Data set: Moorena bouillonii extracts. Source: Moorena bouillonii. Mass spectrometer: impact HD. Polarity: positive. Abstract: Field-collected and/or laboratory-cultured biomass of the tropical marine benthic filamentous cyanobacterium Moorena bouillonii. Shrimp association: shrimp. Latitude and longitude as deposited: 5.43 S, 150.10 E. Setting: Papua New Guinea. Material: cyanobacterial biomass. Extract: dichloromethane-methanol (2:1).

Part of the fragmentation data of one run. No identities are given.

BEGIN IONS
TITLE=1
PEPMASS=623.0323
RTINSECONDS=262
269.9232 5
289.9315 6
331.9436 10
333.9384 4
351.9504 7
353.9467 4
373.9566 4
393.9637 21
413.9703 15
415.9665 13
451.2066 4
455.9822 18
457.9793 5
466.2323 6
475.9897 20
477.9854 33
493.2575 6
521.2505 7
538.2567 23
539.2584 6
540.0038 89
541.0071 9
558.0159 28
565.2454 16
566.2487 7
581.2750 5
607.2535 5
623.0317 100
END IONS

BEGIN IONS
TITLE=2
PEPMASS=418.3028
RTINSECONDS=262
88.0453 4
95.0554 3
119.0581 3
120.0755 14
336.2824 4
350.2970 100
351.3004 27
352.3004 2
364.3114 31
365.3161 9
382.3227 7
383.3250 2
386.2764 38
387.2799 13
388.2708 11
400.2902 10
401.2951 5
402.2898 3
403.2946 2
418.3020 6
END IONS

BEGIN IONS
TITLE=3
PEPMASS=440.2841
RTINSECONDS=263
100.0830 5
133.0788 4
145.0751 4
311.2829 22
404.1411 5
404.3062 100
405.1554 5
405.3128 14
440.2824 10
END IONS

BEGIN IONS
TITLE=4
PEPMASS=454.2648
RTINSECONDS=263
143.0619 4
336.2787 100
337.2824 21
372.2591 81
373.2603 15
374.2557 23
380.1717 6
416.1509 10
418.1537 6
418.2850 13
454.2656 3
END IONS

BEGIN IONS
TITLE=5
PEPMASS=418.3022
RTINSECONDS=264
102.0632 5
114.1002 3
120.0748 12
129.0507 2
336.2804 3
350.2966 100
351.3008 21
352.3027 3
364.3098 31
365.3160 6
382.3245 5
383.3270 3
386.2730 13
387.2787 3
388.2692 4
400.2903 6
418.3001 2
END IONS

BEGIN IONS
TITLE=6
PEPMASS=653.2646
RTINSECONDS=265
165.1043 8
257.1593 26
311.2484 19
401.2123 14
493.3846 17
494.3860 8
507.2007 10
517.2189 10
518.2238 8
520.2381 8
522.2626 15
523.2613 8
549.2452 21
550.2504 17
566.2489 100
567.2550 47
568.2505 10
575.2709 20
576.2693 15
593.2363 11
607.2520 14
609.2740 9
617.2669 8
635.2833 30
636.2842 17
637.4323 11
651.2855 15
653.2632 70
END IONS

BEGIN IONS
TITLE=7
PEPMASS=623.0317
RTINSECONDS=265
393.9638 6
415.9660 5
455.9826 5
475.9893 6
477.9852 16
531.2366 9
532.2388 4
540.0042 44
541.0074 5
550.2531 4
551.2628 5
558.0150 12
559.2342 8
605.2755 18
606.2789 7
623.0313 100
END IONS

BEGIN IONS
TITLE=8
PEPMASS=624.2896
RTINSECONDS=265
393.9636 2
475.9897 2
477.9858 4
531.2371 2
540.0037 11
558.0147 4
559.2324 2
605.2759 3
622.0290 100
624.2895 5
END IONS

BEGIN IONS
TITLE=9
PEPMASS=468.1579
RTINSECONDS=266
153.0371 13
166.0481 5
169.0350 7
182.0439 10
336.1457 7
358.2103 27
359.2155 9
378.1941 68
379.1982 21
380.1922 22
394.1891 26
395.1931 5
396.1919 12
414.1714 100
415.1760 30
416.1695 69
417.1765 11
418.1700 5
430.1674 83
431.1714 22
432.1736 65
433.1764 18
434.1789 32
435.1805 5
450.1519 5
452.1439 7
466.1452 7
468.1515 11
END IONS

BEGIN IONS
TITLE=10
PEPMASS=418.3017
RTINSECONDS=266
88.0453 7
95.0565 4
97.0366 2
105.0415 4
109.0702 3
119.0591 5
120.0754 19
259.0883 2
350.2959 100
351.2994 29
352.3044 4
364.3145 21
365.3172 9
366.3175 3
382.3223 6
386.2710 7
387.2769 3
388.2670 3
400.2884 3
418.3061 3
END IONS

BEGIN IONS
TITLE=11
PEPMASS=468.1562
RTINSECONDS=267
107.0573 8
126.0119 8
153.0366 15
166.0475 8
170.0439 6
182.0423 12
358.2100 45
359.2161 12
378.1948 74
379.1964 16
380.1916 27
394.1893 33
395.1932 9
396.1898 19
406.2217 15
414.1720 100
415.1743 27
416.1699 69
417.1695 14
430.1686 87
431.1702 18
432.1723 77
433.1766 14
434.1781 25
450.1497 8
452.1444 7
466.1417 9
468.1566 16
END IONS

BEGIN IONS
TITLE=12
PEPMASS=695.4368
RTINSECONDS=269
224.1447 2
257.1600 2
311.2434 2
441.2022 14
442.2092 3
495.2871 6
527.2134 3
528.2148 2
529.2208 11
530.2283 3
531.2143 2
535.1461 3
555.1990 2
557.2565 4
601.2453 26
602.2461 11
609.2752 2
621.1843 13
622.1859 2
623.1805 6
624.1798 3
625.1885 5
647.2847 17
648.2935 6
665.2952 5
666.2922 2
693.4092 3
695.4364 100
END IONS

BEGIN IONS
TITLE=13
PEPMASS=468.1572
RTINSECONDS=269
126.0129 5
153.0378 16
166.0433 6
169.0347 5
170.0419 5
182.0434 9
358.2110 39
370.2421 14
372.1221 5
378.1940 61
379.1963 15
380.1918 22
394.1893 22
396.1881 6
398.2375 5
406.2194 22
408.2178 10
414.1712 100
415.1756 24
416.1694 66
417.1711 9
430.1681 65
431.1700 14
432.1721 58
433.1740 18
434.1783 25
466.1468 5
468.1522 12
END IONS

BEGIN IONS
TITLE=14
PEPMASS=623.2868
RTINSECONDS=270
289.9312 5
331.9440 10
351.9510 7
393.9644 20
413.9706 13
415.9658 11
455.9822 17
457.9794 6
475.9893 20
477.9856 33
503.2404 7
515.2422 6
531.2371 25
532.2410 9
533.2484 5
540.0043 87
541.0071 9
549.2475 10
550.2546 13
551.2621 16
552.2643 6
558.0147 30
559.2337 18
560.2363 8
577.2452 7
605.2759 26
606.2786 12
623.2863 100
END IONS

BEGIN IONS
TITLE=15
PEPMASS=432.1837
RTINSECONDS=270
126.0107 3
168.0258 2
169.0337 10
170.0414 3
182.0432 7
360.2264 42
361.2303 9
362.2283 2
396.2053 100
397.2087 26
398.2029 32
399.2045 4
432.1819 4
END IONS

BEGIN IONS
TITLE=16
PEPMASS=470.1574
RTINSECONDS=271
153.0375 21
162.0900 6
358.2100 14
370.2443 10
371.2487 6
372.2443 14
378.1927 61
379.1965 24
380.1920 28
394.1899 10
396.1896 10
407.2227 5
408.2192 25
409.2144 7
414.1718 100
415.1734 29
416.1685 66
417.1725 19
418.1673 12
430.1685 12
431.1775 7
432.1773 41
433.1780 11
434.1797 20
435.1841 7
436.2151 14
468.1571 11
470.1601 14
END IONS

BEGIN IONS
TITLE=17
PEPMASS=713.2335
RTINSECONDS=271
521.1287 4
523.1296 4
535.1439 11
536.1468 3
537.1411 6
538.1478 3
539.1354 2
549.1590 2
621.1842 100
622.1868 38
623.1819 61
624.1813 23
625.1802 23
626.1821 7
695.2200 27
696.2255 12
697.2207 16
698.2186 8
699.2213 6
END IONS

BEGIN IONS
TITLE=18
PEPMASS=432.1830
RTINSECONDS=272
126.0109 4
168.0265 2
169.0339 10
170.0405 3
182.0433 9
360.2270 32
361.2296 7
396.2052 100
397.2086 25
398.2024 33
399.2052 6
432.1832 4
END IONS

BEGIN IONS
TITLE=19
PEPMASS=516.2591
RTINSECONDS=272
362.2972 84
363.3011 19
398.2749 100
399.2789 26
400.2732 29
401.2771 6
434.2515 4
436.2515 2
444.3027 38
445.3057 8
480.2804 22
481.2834 5
482.2774 8
END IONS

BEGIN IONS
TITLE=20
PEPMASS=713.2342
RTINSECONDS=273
521.1328 6
524.1242 5
535.1476 10
536.1514 3
537.1429 6
538.1467 4
539.1533 4
547.1503 3
548.1160 4
548.1585 3
549.1409 3
566.1320 3
593.1981 3
611.2034 4
615.1838 3
621.1852 100
622.1844 45
623.1829 57
624.1804 35
625.1803 28
626.1824 7
681.1992 4
695.2209 24
696.2295 11
697.2211 19
698.2219 5
699.2151 7
711.3286 3
END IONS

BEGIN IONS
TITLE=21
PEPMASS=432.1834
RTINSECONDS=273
126.0110 4
168.0263 2
169.0342 10
170.0407 3
182.0431 9
360.2271 22
361.2303 6
396.2051 100
397.2083 26
398.2029 32
399.2057 5
432.1827 5
END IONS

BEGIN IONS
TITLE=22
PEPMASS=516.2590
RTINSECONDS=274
362.2969 26
363.3009 6
398.2750 100
399.2783 26
400.2726 29
401.2755 6
434.2539 2
444.3027 10
445.3058 3
480.2807 21
481.2838 5
482.2797 7
END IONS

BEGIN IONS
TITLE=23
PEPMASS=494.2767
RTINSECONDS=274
102.0618 5
144.0778 4
162.0905 14
362.2970 17
363.3010 5
384.2596 3
390.2933 7
398.2752 100
399.2786 26
400.2729 28
401.2744 4
426.2708 40
427.2757 11
428.2692 12
429.2740 2
434.2538 18
435.2562 5
436.2520 12
458.2987 4
462.2491 7
463.2504 2
464.2447 4
494.2768 4
END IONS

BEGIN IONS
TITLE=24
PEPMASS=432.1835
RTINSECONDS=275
126.0111 4
168.0262 2
169.0341 10
170.0409 3
182.0432 9
360.2273 22
361.2305 5
396.2051 100
397.2083 26
398.2026 33
399.2053 5
432.1827 4
END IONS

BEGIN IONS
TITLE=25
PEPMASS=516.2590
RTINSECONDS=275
362.2972 15
363.2995 4
398.2751 100
399.2784 25
400.2730 29
401.2764 6
434.2528 2
444.3036 5
480.2803 22
481.2837 5
482.2791 6
END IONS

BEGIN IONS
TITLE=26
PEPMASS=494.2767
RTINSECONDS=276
102.0623 5
144.0778 3
162.0905 13
362.2966 12
363.3000 3
390.2932 4
398.2751 100
399.2784 26
400.2728 28
401.2761 5
426.2714 41
427.2744 11
428.2692 12
434.2531 19
435.2564 5
436.2517 13
458.2980 4
462.2487 7
463.2523 2
464.2458 5
494.2762 4
END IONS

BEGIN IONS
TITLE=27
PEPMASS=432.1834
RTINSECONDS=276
126.0109 4
168.0263 3
169.0339 9
170.0408 3
182.0430 9
360.2271 22
361.2300 5
396.2050 100
397.2083 26
398.2026 33
399.2052 5
432.1821 4
END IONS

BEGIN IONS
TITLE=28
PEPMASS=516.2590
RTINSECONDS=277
362.2969 10
363.2997 3
398.2752 100
399.2787 25
400.2733 29
401.2760 5
444.3036 3
480.2811 20
481.2837 6
482.2795 6
END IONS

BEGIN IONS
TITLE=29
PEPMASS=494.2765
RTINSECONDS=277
102.0623 5
144.0781 3
162.0901 13
362.2968 8
363.3008 2
384.2588 2
390.2922 3
398.2751 100
399.2790 26
400.2732 29
401.2757 5
426.2712 41
427.2744 11
428.2696 12
429.2729 2
434.2532 17
435.2561 4
436.2512 12
458.2980 3
462.2492 7
464.2463 4
494.2767 4
END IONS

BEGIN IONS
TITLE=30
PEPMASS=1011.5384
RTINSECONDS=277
398.2751 22
399.2782 5
400.2735 6
444.3033 3
480.2811 100
481.2854 26
482.2794 30
483.2820 8
516.2588 32
517.2624 9
518.2559 20
519.2594 5
520.2547 3
END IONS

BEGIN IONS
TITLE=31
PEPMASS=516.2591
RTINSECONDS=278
362.2970 10
363.3003 2
398.2751 100
399.2784 26
400.2735 29
401.2760 5
444.3027 2
480.2813 20
481.2843 5
482.2784 6
END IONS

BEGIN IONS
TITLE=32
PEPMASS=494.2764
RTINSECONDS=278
102.0623 5
144.0776 3
162.0901 12
362.2964 10
363.2998 2
384.2598 3
390.2931 3
398.2751 100
399.2786 25
400.2735 28
401.2754 5
426.2711 43
427.2749 11
428.2689 12
429.2726 2
434.2528 17
435.2580 5
436.2535 11
458.2987 3
462.2488 6
464.2467 5
494.2785 3
END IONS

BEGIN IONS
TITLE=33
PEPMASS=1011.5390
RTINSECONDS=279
398.2753 21
399.2795 6
400.2744 6
434.2541 3
444.3053 3
480.2813 100
481.2844 26
482.2794 32
483.2825 8
516.2589 37
517.2618 10
518.2568 20
519.2599 5
520.2551 3
END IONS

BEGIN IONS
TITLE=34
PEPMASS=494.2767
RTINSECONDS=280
102.0625 6
144.0778 3
162.0904 13
362.2974 8
384.2590 2
390.2926 3
398.2754 100
399.2785 26
400.2732 29
401.2758 5
414.2944 2
426.2710 40
427.2747 11
428.2691 12
429.2737 2
434.2531 17
435.2560 4
436.2545 12
458.2992 3
462.2490 7
464.2462 4
494.2757 3
END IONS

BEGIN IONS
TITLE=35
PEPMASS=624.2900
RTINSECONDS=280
393.9647 2
455.9828 2
475.9886 2
477.9859 5
531.2370 8
532.2402 3
540.0039 12
549.2487 3
550.2548 3
551.2623 3
558.0151 4
559.2330 6
560.2357 2
605.2751 8
606.2786 3
622.0287 100
624.2899 11
END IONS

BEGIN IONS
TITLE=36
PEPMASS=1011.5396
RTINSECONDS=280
398.2755 21
399.2784 5
400.2731 6
434.2533 2
480.2810 100
481.2849 26
482.2787 31
483.2821 8
516.2585 32
517.2623 9
518.2561 20
519.2596 5
520.2559 3
END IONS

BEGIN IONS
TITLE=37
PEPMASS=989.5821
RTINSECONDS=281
398.2755 15
399.2787 4
400.2731 4
434.2553 6
436.2758 15
437.2814 5
462.2474 3
464.2474 2
480.2814 53
481.2856 12
482.2806 16
483.2813 4
494.2779 5
496.2999 100
497.3028 27
498.3070 5
516.2590 18
517.2620 6
518.2566 8
END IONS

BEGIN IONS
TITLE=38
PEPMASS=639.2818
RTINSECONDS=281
147.0928 8
337.0151 26
393.0793 30
394.0822 8
451.2056 7
466.2309 9
469.1129 9
493.2561 6
503.2404 5
521.2544 8
525.1769 39
526.1797 8
537.2440 6
538.2552 30
539.2588 12
547.2337 5
552.2730 11
553.2758 5
561.2475 14
562.2503 6
565.2438 18
566.2500 15
581.2415 100
582.2443 33
583.2477 6
621.2698 14
637.3029 27
639.2817 52
END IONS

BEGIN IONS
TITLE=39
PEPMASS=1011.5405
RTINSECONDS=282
398.2751 20
399.2793 6
400.2737 7
434.2526 2
480.2814 100
481.2846 27
482.2786 30
483.2827 8
516.2587 37
517.2625 11
518.2559 20
519.2585 5
520.2526 3
623.2873 2
END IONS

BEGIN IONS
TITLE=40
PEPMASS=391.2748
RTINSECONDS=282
148.9980 10
225.0251 4
251.0319 39
252.0334 6
253.0419 4
391.2742 100
END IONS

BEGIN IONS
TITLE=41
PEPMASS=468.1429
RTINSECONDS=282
126.0109 3
168.0267 2
169.0344 12
170.0404 3
182.0431 10
336.1454 2
358.2122 6
394.1897 77
395.1931 22
396.1876 27
397.1892 6
430.1676 100
431.1705 25
432.1647 64
433.1684 15
434.1617 12
466.1447 8
468.1422 7
END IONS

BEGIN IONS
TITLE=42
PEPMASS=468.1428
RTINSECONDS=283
126.0110 3
168.0265 2
169.0339 10
170.0413 2
182.0430 9
358.2108 4
394.1894 77
395.1924 19
396.1876 26
397.1903 6
430.1673 100
431.1712 24
432.1642 60
433.1676 15
434.1620 11
466.1449 8
468.1421 7
END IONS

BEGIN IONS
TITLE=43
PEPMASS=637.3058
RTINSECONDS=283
147.0934 7
239.0319 5
295.0971 2
337.0145 34
338.0177 4
393.0793 37
394.0811 6
469.1127 9
470.1161 3
525.1782 40
526.1802 14
527.1849 2
552.2712 6
553.2735 2
581.2415 100
582.2450 35
583.2474 6
637.3049 29
END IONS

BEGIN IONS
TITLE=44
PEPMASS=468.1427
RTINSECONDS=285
126.0111 3
168.0264 2
169.0341 10
170.0406 3
182.0433 11
358.2109 4
394.1898 79
395.1934 21
396.1878 27
397.1902 6
430.1678 100
431.1711 24
432.1651 63
433.1681 16
434.1632 11
466.1458 8
468.1429 7
END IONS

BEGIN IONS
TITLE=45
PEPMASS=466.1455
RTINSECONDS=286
126.0111 3
168.0265 3
169.0339 10
170.0401 3
182.0430 10
238.1107 2
358.2110 4
394.1897 82
395.1937 19
396.1873 23
397.1904 5
430.1677 100
431.1709 26
432.1649 64
433.1688 9
434.1631 5
466.1444 7
END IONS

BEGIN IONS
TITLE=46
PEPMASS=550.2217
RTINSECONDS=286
396.2595 42
397.2629 10
398.2572 11
432.2377 100
433.2409 26
434.2354 59
435.2378 11
436.2334 4
468.2173 3
470.2116 2
476.2172 8
477.2216 3
478.2652 16
479.2690 3
480.2627 4
503.2405 6
504.2467 2
514.2430 29
515.2465 8
516.2416 16
517.2451 3
521.2510 7
522.2554 3
END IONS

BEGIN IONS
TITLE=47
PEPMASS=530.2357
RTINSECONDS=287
102.0624 8
144.0776 5
162.0905 21
396.2591 20
397.2633 5
398.2557 7
424.2545 9
432.2371 100
433.2407 26
434.2351 59
435.2372 12
436.2335 11
460.2334 39
461.2373 10
462.2303 22
463.2357 6
464.2285 4
468.2146 26
469.2178 6
470.2126 23
471.2162 4
472.2087 6
492.2635 3
496.2114 10
498.2080 9
515.2411 6
528.2399 5
530.2358 5
END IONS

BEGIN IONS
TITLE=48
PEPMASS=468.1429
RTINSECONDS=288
126.0108 4
168.0266 2
169.0341 11
170.0402 2
182.0435 10
358.2128 5
394.1895 81
395.1928 21
396.1873 28
397.1905 6
430.1674 100
431.1710 26
432.1648 63
433.1675 16
434.1630 12
466.1452 8
468.1429 8
END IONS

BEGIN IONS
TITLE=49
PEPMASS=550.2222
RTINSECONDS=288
396.2590 40
397.2628 9
398.2576 10
432.2376 100
433.2400 26
434.2352 56
435.2381 12
436.2316 5
447.1767 2
461.1924 5
468.2157 3
470.2114 2
476.2171 29
477.2205 10
478.2651 14
479.2701 4
480.2632 4
489.2241 3
493.2581 2
503.2407 21
504.2445 7
514.2427 32
515.2473 7
516.2401 17
517.2440 2
521.2516 26
522.2559 9
END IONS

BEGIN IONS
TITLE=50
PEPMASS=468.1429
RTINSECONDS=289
126.0112 5
168.0252 3
169.0337 13
170.0412 3
182.0433 12
236.0951 2
336.1445 2
358.2115 4
394.1895 89
395.1927 23
396.1873 30
397.1902 7
430.1674 100
431.1708 24
432.1646 63
433.1685 15
434.1630 11
466.1464 7
468.1422 6
END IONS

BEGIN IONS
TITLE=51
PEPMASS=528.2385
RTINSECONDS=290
102.0624 5
144.0773 4
162.0910 17
396.2596 26
397.2630 6
398.2576 6
424.2548 9
425.2585 3
432.2375 100
433.2398 26
434.2345 49
435.2383 12
436.2341 4
460.2336 45
461.2370 12
462.2302 23
463.2329 4
468.2149 23
469.2195 7
470.2119 22
471.2134 3
472.2108 4
492.2610 4
493.2665 2
496.2098 8
498.2090 10
515.2396 4
528.2380 4
END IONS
